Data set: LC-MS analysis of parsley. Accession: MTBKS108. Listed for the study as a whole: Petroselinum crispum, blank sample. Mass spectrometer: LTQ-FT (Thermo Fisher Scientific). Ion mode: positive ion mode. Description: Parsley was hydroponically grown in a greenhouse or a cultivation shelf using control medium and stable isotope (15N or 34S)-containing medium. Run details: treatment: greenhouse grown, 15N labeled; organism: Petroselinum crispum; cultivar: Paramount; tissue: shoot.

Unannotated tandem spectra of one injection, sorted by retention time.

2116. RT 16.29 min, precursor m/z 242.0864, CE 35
[153.8510, 4]
[159.1249, 3]
[176.9506, 4]
[183.1177, 11]
[189.0158, 13]
[196.0390, 10]
[197.1518, 11]
[198.0067, 3]
[213.0779, 2]
[223.9003, 100]
[225.0038, 33]

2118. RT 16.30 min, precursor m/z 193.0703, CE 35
[86.9478, 2]
[128.9895, 9]
[135.0129, 3]
[137.0618, 2]
[138.9647, 4]
[147.0233, 100]
[156.9529, 63]
[162.9386, 5]
[164.8047, 17]
[174.9237, 51]

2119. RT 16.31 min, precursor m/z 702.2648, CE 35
[535.7243, 100]
[554.3532, 28]
[604.3251, 51]
[684.2354, 40]

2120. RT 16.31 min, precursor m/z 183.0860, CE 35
[86.8761, 3]
[97.0099, 2]
[98.1210, 2]
[111.8621, 6]
[122.9847, 3]
[130.0396, 8]
[138.1779, 10]
[139.9500, 9]
[142.0263, 28]
[142.9279, 18]
[148.1354, 32]
[154.9715, 4]
[155.9189, 10]
[165.9737, 100]

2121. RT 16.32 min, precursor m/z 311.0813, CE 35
[119.0439, 4]
[144.9728, 4]
[162.9919, 25]
[180.9719, 100]
[235.0821, 16]
[270.0126, 2]
[275.1596, 3]
[293.1223, 13]

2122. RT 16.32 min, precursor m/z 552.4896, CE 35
[263.1559, 27]
[301.3079, 31]
[343.1435, 51]
[346.0905, 27]
[351.8900, 38]
[361.1218, 54]
[370.7108, 55]
[371.3250, 30]
[372.1647, 27]
[404.4240, 69]
[444.3840, 68]
[448.4117, 37]
[464.1839, 37]
[485.0374, 48]
[507.7610, 64]
[534.0485, 100]
[535.2182, 60]

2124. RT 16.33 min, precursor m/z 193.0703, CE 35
[129.0134, 6]
[146.8518, 100]
[156.9324, 40]
[162.8849, 4]
[164.9710, 7]
[174.9348, 38]

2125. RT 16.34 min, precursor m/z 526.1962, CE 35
[286.1557, 33]
[332.9048, 30]
[333.8830, 27]
[346.2239, 53]
[347.2140, 39]
[364.0598, 19]
[364.8380, 87]
[378.2435, 13]
[381.7238, 14]
[392.0968, 28]
[393.3414, 100]
[427.8682, 57]
[453.2905, 57]
[463.6531, 62]
[467.1584, 19]
[491.8524, 29]
[508.1540, 32]
[510.1450, 71]

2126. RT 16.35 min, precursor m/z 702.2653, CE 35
[337.1484, 25]
[352.1404, 17]
[377.7192, 62]
[478.1320, 22]
[491.9547, 33]
[536.3699, 35]
[603.9117, 35]
[685.0804, 100]

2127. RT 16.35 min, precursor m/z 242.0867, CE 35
[172.2060, 2]
[176.9450, 4]
[178.1030, 5]
[183.0556, 17]
[196.0865, 21]
[197.0758, 11]
[197.9487, 2]
[201.0269, 4]
[205.0803, 4]
[206.2345, 7]
[207.0257, 4]
[214.0105, 5]
[223.9784, 100]
[224.8693, 47]

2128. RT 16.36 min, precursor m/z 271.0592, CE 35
[119.0258, 3]
[120.9790, 6]
[123.0665, 3]
[130.0192, 2]
[141.0271, 3]
[144.9865, 8]
[147.1765, 5]
[149.1326, 7]
[151.0390, 5]
[153.0262, 32]
[154.0509, 3]
[154.9184, 4]
[158.0033, 2]
[163.0890, 7]
[163.8442, 3]
[169.0711, 4]
[177.0599, 3]
[181.1586, 7]
[183.1264, 3]
[187.1830, 3]
[189.1744, 3]
[192.9463, 5]
[203.1000, 100]
[211.1124, 7]
[212.1652, 2]
[213.2320, 2]
[215.0099, 3]
[225.0838, 9]
[228.1660, 3]
[229.0548, 14]
[229.9806, 12]
[234.7305, 3]
[241.1208, 5]
[243.1832, 11]
[253.1769, 54]
[261.9626, 4]

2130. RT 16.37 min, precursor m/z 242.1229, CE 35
[128.0499, 2]
[145.0775, 3]
[176.8754, 8]
[188.8407, 15]
[196.0999, 14]
[197.0714, 13]
[198.1346, 5]
[201.0861, 4]
[219.1494, 3]
[223.9425, 100]
[224.9430, 64]

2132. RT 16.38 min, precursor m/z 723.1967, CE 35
[321.3558, 83]
[379.7484, 100]
[381.1516, 27]
[441.1981, 21]
[589.4498, 23]
[625.2245, 38]
[674.8830, 17]

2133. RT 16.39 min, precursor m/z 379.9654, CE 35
[180.9973, 5]
[182.9770, 3]
[318.0499, 2]
[332.0933, 3]
[335.9517, 100]
[361.2643, 7]
[362.1165, 8]

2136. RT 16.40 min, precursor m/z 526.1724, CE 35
[290.0262, 38]
[316.2573, 27]
[333.9817, 45]
[343.3301, 89]
[349.1214, 72]
[364.0875, 46]
[384.1211, 79]
[391.8093, 34]
[399.8203, 50]
[428.0938, 100]
[436.1996, 57]
[450.3163, 49]
[464.0909, 69]
[480.8207, 93]

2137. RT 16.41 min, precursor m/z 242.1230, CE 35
[98.8870, 2]
[127.9763, 4]
[129.1315, 4]
[145.0768, 3]
[154.1537, 7]
[163.1452, 2]
[167.8922, 3]
[176.8576, 3]
[183.1366, 14]
[188.9220, 15]
[196.1471, 13]
[197.0544, 12]
[200.9496, 6]
[214.1725, 7]
[222.7768, 3]
[223.9571, 100]
[224.9406, 54]

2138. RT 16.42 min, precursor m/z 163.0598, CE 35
[84.9152, 2]
[88.9482, 2]
[91.0339, 4]
[102.9554, 7]
[106.9942, 7]
[114.9937, 2]
[116.9390, 100]
[119.0016, 3]
[121.0751, 7]
[126.9224, 4]
[130.9326, 8]
[135.0051, 16]
[145.0378, 58]

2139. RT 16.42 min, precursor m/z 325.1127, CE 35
[212.0453, 3]
[268.1525, 100]
[269.1351, 23]
[307.0539, 3]

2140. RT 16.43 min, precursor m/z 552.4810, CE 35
[211.1561, 100]
[244.8360, 27]
[309.2711, 65]
[361.3884, 77]
[379.2448, 82]
[390.3680, 22]
[391.3066, 29]
[404.3372, 25]
[417.8970, 47]
[422.0062, 49]
[505.8902, 74]
[507.4258, 34]
[534.0745, 69]
[535.0830, 55]

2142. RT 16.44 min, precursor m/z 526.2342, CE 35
[171.1259, 11]
[320.1857, 28]
[345.2899, 18]
[347.0041, 29]
[350.1288, 12]
[363.9648, 55]
[365.2183, 42]
[380.4333, 18]
[410.0881, 40]
[421.8624, 26]
[427.7982, 100]
[453.3958, 11]
[482.2133, 29]

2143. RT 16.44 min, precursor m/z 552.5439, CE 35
[319.9916, 47]
[331.9738, 16]
[353.1059, 27]
[357.0278, 28]
[369.7883, 45]
[372.2239, 43]
[378.2827, 16]
[379.0322, 25]
[389.9927, 48]
[404.1210, 30]
[418.2571, 100]
[419.6516, 90]
[421.7961, 33]
[450.2968, 48]
[462.9844, 23]
[493.7523, 17]
[506.2823, 31]
[507.9690, 39]
[516.9953, 21]
[526.4185, 86]
[535.0032, 59]

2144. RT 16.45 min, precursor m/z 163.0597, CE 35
[89.0479, 2]
[98.9264, 2]
[100.9494, 3]
[107.0314, 19]
[114.9575, 2]
[116.9597, 100]
[118.9581, 3]
[120.9136, 8]
[127.0549, 4]
[131.0021, 9]
[135.0491, 14]
[145.0756, 65]

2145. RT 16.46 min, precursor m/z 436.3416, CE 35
[274.0369, 3]
[278.9734, 2]
[285.0226, 2]
[348.9884, 2]
[375.1079, 3]
[375.9107, 2]
[391.0147, 100]
[392.0059, 9]
[418.0074, 8]
[419.1203, 4]

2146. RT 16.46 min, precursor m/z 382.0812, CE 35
[149.0385, 4]
[189.9188, 3]
[200.9478, 4]
[215.9463, 6]
[218.9420, 5]
[220.0911, 10]
[230.9188, 3]
[234.0049, 3]
[248.0568, 5]
[248.9591, 6]
[251.9263, 8]
[253.1276, 5]
[265.8975, 5]
[273.9182, 4]
[276.0984, 8]
[285.1910, 3]
[291.0628, 7]
[291.9604, 28]
[293.8952, 2]
[298.1948, 4]
[301.9608, 5]
[308.2943, 4]
[310.1234, 6]
[319.1687, 6]
[320.0681, 24]
[322.9154, 4]
[329.1599, 4]
[335.9806, 2]
[337.8809, 27]
[340.2799, 6]
[346.1051, 11]
[347.1375, 2]
[362.2132, 3]
[363.8867, 100]
[364.8579, 4]
[365.9732, 2]

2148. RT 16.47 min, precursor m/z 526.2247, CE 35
[289.9674, 14]
[307.2656, 10]
[334.2143, 6]
[335.9991, 8]
[346.1532, 6]
[347.2927, 9]
[354.3129, 100]
[363.9351, 17]
[365.2421, 65]
[382.0287, 11]
[384.1094, 20]
[391.7093, 7]
[428.1414, 56]
[429.8513, 14]
[431.1176, 9]
[437.9402, 13]
[472.9676, 7]
[482.0669, 9]
[499.3632, 9]
[507.1224, 13]
[508.0175, 49]

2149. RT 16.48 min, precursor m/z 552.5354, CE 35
[211.1265, 20]
[300.2596, 31]
[316.2209, 26]
[355.3603, 15]
[372.0562, 26]
[381.1088, 39]
[389.4367, 15]
[394.7021, 23]
[400.8433, 15]
[418.0515, 100]
[419.0234, 26]
[422.0612, 9]
[455.1703, 26]
[473.4152, 25]
[507.0898, 15]
[507.7341, 9]
[533.8637, 63]
[536.4362, 9]

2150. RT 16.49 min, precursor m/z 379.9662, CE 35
[182.0510, 3]
[317.9600, 2]
[333.9526, 2]
[336.0800, 100]
[361.0414, 3]
[361.9241, 4]

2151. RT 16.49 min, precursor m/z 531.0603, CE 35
[249.0225, 3]
[277.0512, 25]
[288.9224, 4]
[306.9235, 23]
[309.0425, 7]
[336.7200, 12]
[351.0907, 8]
[358.9730, 2]
[368.9995, 26]
[376.2473, 2]
[379.0065, 2]
[394.8433, 7]
[396.9395, 100]
[413.0695, 7]

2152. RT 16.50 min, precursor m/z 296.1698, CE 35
[88.0352, 2]
[134.0268, 2]
[166.0956, 2]
[174.0296, 2]
[197.1013, 2]
[205.9626, 8]
[215.1850, 6]
[218.1628, 2]
[219.9463, 3]
[221.1457, 7]
[234.0295, 4]
[239.2866, 6]
[242.1482, 2]
[249.0128, 3]
[250.1100, 6]
[251.1022, 20]
[255.0743, 7]
[259.7856, 3]
[261.1712, 2]
[266.1189, 3]
[268.1198, 5]
[278.3260, 100]
[279.0533, 65]
[287.1186, 10]

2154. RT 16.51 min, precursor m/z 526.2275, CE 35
[274.0418, 13]
[286.2517, 8]
[304.0881, 21]
[334.3217, 26]
[343.6801, 29]
[355.2651, 37]
[364.3508, 39]
[365.0975, 18]
[391.9411, 22]
[428.1858, 54]
[463.1480, 26]
[480.0342, 22]
[507.9484, 100]
[508.6006, 12]

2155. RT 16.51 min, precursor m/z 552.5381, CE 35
[298.9050, 45]
[307.9192, 49]
[360.3976, 17]
[372.1537, 16]
[376.0787, 22]
[389.1743, 22]
[418.2285, 49]
[446.2856, 25]
[453.3781, 20]
[485.5097, 29]
[492.7820, 100]
[498.4944, 17]
[508.0156, 42]
[535.0848, 67]
[536.5637, 23]

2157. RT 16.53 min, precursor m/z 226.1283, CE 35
[163.0323, 9]
[190.0115, 3]
[190.8599, 12]
[208.0940, 65]
[208.8147, 100]

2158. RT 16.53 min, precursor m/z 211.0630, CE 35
[86.9360, 2]
[104.9855, 11]
[120.9180, 4]
[122.9631, 3]
[138.9094, 4]
[147.0739, 3]
[165.0685, 3]
[192.9733, 100]
[193.9502, 13]

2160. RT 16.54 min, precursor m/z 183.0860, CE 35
[68.8990, 4]
[98.9925, 3]
[110.9510, 3]
[129.0184, 11]
[141.8818, 7]
[146.9676, 67]
[164.9433, 100]

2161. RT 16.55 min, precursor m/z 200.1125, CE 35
[79.9264, 5]
[82.0025, 4]
[82.9966, 10]
[88.0646, 10]
[95.0308, 2]
[97.1007, 5]
[97.9679, 4]
[98.9162, 2]
[110.1204, 5]
[111.9234, 19]
[114.0708, 7]
[121.9610, 5]
[125.0434, 5]
[128.0022, 2]
[130.1592, 5]
[139.1819, 3]
[154.0023, 7]
[158.0246, 4]
[159.0097, 20]
[164.0808, 9]
[164.8136, 6]
[172.0551, 15]
[176.9562, 6]
[181.9620, 85]
[183.0620, 100]
[191.0981, 3]

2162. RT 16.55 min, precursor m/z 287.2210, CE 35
[124.9275, 100]
[174.9197, 2]
[203.1001, 13]
[206.0668, 3]
[224.8733, 6]
[241.0735, 7]
[251.0798, 2]
[268.9559, 14]

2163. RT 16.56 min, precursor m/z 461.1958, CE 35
[144.8350, 4]
[162.9326, 3]
[177.0900, 6]
[190.9329, 24]
[193.0505, 91]
[196.8408, 2]
[207.0186, 100]
[208.9239, 14]
[225.0640, 12]
[253.1767, 4]
[269.0161, 23]
[276.9686, 2]
[280.9823, 13]
[288.7305, 6]
[299.0487, 4]
[324.7617, 7]
[354.8628, 4]
[370.1820, 23]
[373.0954, 5]
[380.2061, 5]
[396.6920, 4]
[407.0587, 6]
[414.8495, 6]
[420.3659, 2]
[425.0092, 3]
[443.0863, 8]

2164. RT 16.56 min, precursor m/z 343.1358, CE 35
[119.0138, 100]
[124.9223, 6]
[162.8933, 7]
[179.0863, 3]
[181.0849, 8]
[184.0013, 2]
[194.9107, 3]
[200.9876, 4]
[202.0876, 5]
[219.1739, 3]
[220.9774, 6]
[225.1149, 3]
[227.1904, 3]
[232.9932, 2]
[251.1544, 2]
[253.0518, 3]
[258.9193, 7]
[271.0363, 3]
[274.0568, 5]
[279.2474, 5]
[280.7914, 11]
[285.1653, 10]
[286.0558, 5]
[288.8649, 2]
[297.0075, 35]
[297.8341, 7]
[299.0610, 11]
[301.9919, 4]
[306.8917, 3]
[315.3028, 14]
[325.3432, 33]

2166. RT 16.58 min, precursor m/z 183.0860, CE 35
[68.8961, 4]
[99.0019, 3]
[110.9961, 3]
[128.8850, 11]
[141.9406, 7]
[146.9729, 62]
[164.9386, 100]

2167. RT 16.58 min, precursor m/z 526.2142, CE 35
[234.1136, 29]
[334.2885, 35]
[345.0331, 16]
[347.2171, 25]
[350.0486, 23]
[391.9715, 48]
[427.6966, 100]
[462.8374, 48]
[464.1238, 25]
[500.2993, 18]
[507.4602, 33]
[508.6187, 27]
